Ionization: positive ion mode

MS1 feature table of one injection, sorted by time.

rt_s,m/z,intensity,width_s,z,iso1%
905,142.996,4.0e1,4,-,-
905,592.586,2.7e1,3,-,-
905,714.483,2.1e1,5,-,-
905,537.536,1.9e1,3,-,-
905,480.468,1.9e1,10,-,-
905,124.964,1.7e1,12,-,-
905,167.997,1.6e1,10,-,-
905,597.619,1.5e1,6,-,-
905,628.572,1.4e1,4,-,-
905,110.972,1.3e1,8,-,-
905,569.593,1.2e1,7,-,-
905,547.503,1.1e1,6,-,-
906,165.996,4.6e1,12,-,-
906,674.458,1.5e1,4,-,-
906,110.522,1.3e1,13,-,-
906,570.473,1.1e1,3,-,-
906,241.892,4.5e1,19,-,-
906,592.593,3.1e1,7,-,-
906,578.564,2.5e1,7,-,-
906,137.969,2.0e1,15,-,-
906,549.521,1.4e1,5,-,-
907,606.609,2.9e1,11,-,-
907,624.647,2.2e1,14,-,-
907,156.994,2.0e1,4,-,-
907,662.665,2.0e1,5,-,-
907,604.578,1.8e1,3,-,-
907,790.614,1.1e1,5,-,-
907,571.488,9.9e0,5,-,-
907,114.018,2.7e1,13,-,-
907,636.652,2.5e1,3,-,-
907,532.488,2.4e1,5,-,-
907,101.966,1.8e1,11,-,-
907,485.292,1.3e1,5,-,-
907,633.635,1.1e1,3,-,-
908,548.530,3.1e1,7,-,-
908,512.515,2.7e1,4,-,-
908,534.507,2.6e1,4,-,-
908,509.497,1.7e1,9,-,-
908,183.971,1.4e1,8,-,-
908,125.974,1.3e1,10,-,-
908,780.536,1.2e1,5,-,-
908,131.536,1.0e1,4,-,-
908,101.510,4.5e1,33,-,-
908,144.989,4.3e1,6,-,-
908,538.533,3.1e1,10,-,-
908,578.576,2.9e1,7,-,-
908,634.635,2.8e1,10,-,-
908,482.474,2.7e1,17,-,-
908,484.487,1.8e1,9,-,-
908,494.816,1.6e1,3,-,-
909,165.991,4.3e1,4,-,-
909,594.594,2.9e1,7,-,-
909,644.619,2.0e1,4,-,-
909,506.473,1.6e1,4,-,-
909,113.516,1.5e1,3,-,-
909,788.630,4.6e1,14,-,-
909,101.073,4.5e1,17,-,-
909,576.552,2.7e1,14,-,-
909,163.990,1.5e1,6,-,-
909,424.362,1.3e1,7,-,-
909,188.985,1.1e1,4,-,-
910,590.572,2.6e1,22,-,-
910,568.589,2.3e1,5,-,-
910,167.991,2.0e1,6,-,-
910,111.281,1.4e1,14,-,-
910,633.611,1.1e1,5,-,-
910,478.450,1.0e1,6,-,-
910,101.012,4.0e1,39,-,-
910,507.277,3.5e1,7,-,-
910,138.985,2.9e1,3,-,-
910,560.524,2.9e1,15,-,-
910,634.623,2.9e1,6,-,-
910,714.491,2.3e1,6,-,-
910,650.665,2.1e1,7,-,-
910,609.634,1.9e1,3,-,-
910,468.449,1.9e1,4,-,-
910,207.025,1.6e1,5,-,-
910,652.681,1.5e1,7,1,63
910,619.608,1.2e1,10,-,-
910,454.443,1.1e1,4,-,-
910,295.906,1.0e1,10,-,-
910,258.907,1.0e1,7,-,-
910,381.216,1.0e1,5,-,-
911,245.884,3.5e1,5,-,-
911,548.523,3.2e1,5,-,-
911,606.592,2.7e1,4,-,-
911,618.614,2.3e1,4,-,-
911,246.888,1.5e1,6,-,-
911,470.475,1.4e1,7,-,-
911,178.998,1.3e1,9,-,-
911,182.202,1.3e1,4,-,-
911,314.285,1.1e1,3,-,-
911,284.915,3.3e1,3,-,-
911,522.508,2.9e1,9,-,-
911,453.789,2.7e1,3,-,-
911,244.887,1.7e1,5,-,-
911,544.485,1.6e1,5,-,-
911,642.605,1.3e1,5,-,-
911,128.951,1.1e1,4,-,-
912,524.524,4.1e1,8,-,-
912,124.970,1.7e1,22,-,-
912,656.615,1.3e1,6,-,-
912,561.541,1.2e1,8,-,-
912,714.668,1.0e1,3,-,-
912,522.514,4.2e1,5,-,-
912,576.563,3.4e1,3,-,-
912,511.502,1.4e1,3,-,-
912,112.088,1.2e1,4,-,-
913,552.552,3.8e1,8,-,-
913,660.640,2.4e1,8,-,-
913,478.435,1.8e1,4,-,-
913,600.547,1.6e1,4,-,-
913,670.619,1.3e1,4,-,-
913,274.904,1.2e1,6,-,-
913,663.670,9.5e0,4,-,-
913,524.516,3.1e1,7,-,-
913,520.489,2.9e1,8,-,-
913,647.630,1.6e1,5,-,-
913,103.960,1.6e1,16,-,-
913,659.645,1.0e1,4,-,-
913,457.357,9.1e0,5,-,-
914,562.538,3.5e1,8,-,-
914,140.966,3.1e1,6,-,-
914,548.531,3.1e1,6,1,49
914,582.590,2.7e1,6,-,-
914,496.491,2.7e1,13,-,-
914,100.962,2.7e1,15,-,-
914,551.539,2.3e1,2,-,-
914,546.509,2.1e1,9,-,-
914,553.567,2.0e1,8,-,-
914,528.430,1.3e1,5,-,-
914,757.569,1.0e1,6,-,-
914,496.480,3.5e1,5,-,-
914,648.648,3.3e1,3,-,-
914,604.589,2.5e1,5,1,56
914,586.540,2.0e1,10,-,-
914,492.468,1.7e1,4,-,-
914,541.207,1.5e1,5,-,-
914,314.289,1.1e1,4,-,-
915,113.969,4.4e1,39,-,-
915,550.536,3.8e1,19,-,-
915,588.567,3.0e1,4,-,-
915,789.626,2.1e1,4,-,-
915,596.625,2.1e1,8,-,-
915,565.552,2.0e1,3,-,-
915,102.510,1.2e1,4,-,-
915,142.993,4.2e1,25,-,-
915,552.559,3.5e1,7,-,-
915,117.964,3.2e1,22,-,-
915,589.241,2.8e1,4,-,-
915,715.219,1.9e1,6,-,-
915,572.526,1.9e1,4,-,-
915,561.528,1.6e1,4,-,-
915,282.919,1.2e1,4,-,-
915,159.972,9.1e0,4,-,-
916,284.917,3.7e1,4,-,-
916,566.570,3.0e1,8,-,-
916,338.346,2.3e1,17,-,-
916,650.673,1.9e1,3,-,-
916,113.519,1.6e1,21,-,-
916,522.502,3.7e1,5,-,-
916,114.021,3.2e1,4,-,-
916,554.575,3.1e1,8,-,-
916,574.545,3.0e1,7,-,-
916,579.580,2.6e1,3,-,-
916,156.998,1.6e1,5,-,-
916,927.238,1.6e1,4,-,-
917,534.509,3.5e1,10,-,-
917,532.498,2.0e1,8,-,-
917,505.258,1.8e1,5,-,-
917,553.559,1.7e1,4,-,-
917,651.668,1.5e1,7,-,-
917,110.978,1.4e1,8,-,-
917,804.578,1.0e1,6,-,-
917,178.992,1.0e1,3,-,-
917,146.984,3.6e1,14,-,-
917,508.500,3.1e1,4,-,-
917,563.542,2.3e1,7,-,-
917,163.995,2.1e1,12,-,-
917,662.667,1.9e1,5,-,-
917,590.243,1.3e1,5,-,-
917,684.659,1.2e1,4,-,-
918,618.606,3.0e1,10,-,-
918,286.909,2.7e1,18,-,-
918,527.536,1.8e1,5,-,-
918,136.027,1.4e1,14,-,-
918,401.292,1.2e1,3,-,-
918,686.656,1.5e1,7,-,-
918,715.479,1.3e1,5,-,-
919,548.521,4.7e1,6,-,-
919,610.637,2.7e1,9,-,-
919,535.515,2.1e1,3,-,-
919,542.570,1.8e1,9,-,-
919,559.136,1.6e1,5,-,-
919,509.484,1.5e1,6,-,-
919,102.509,1.5e1,11,-,-
919,533.495,1.4e1,4,-,-
919,399.294,1.3e1,5,-,-
919,538.536,4.3e1,10,-,-
919,788.634,4.2e1,6,-,-
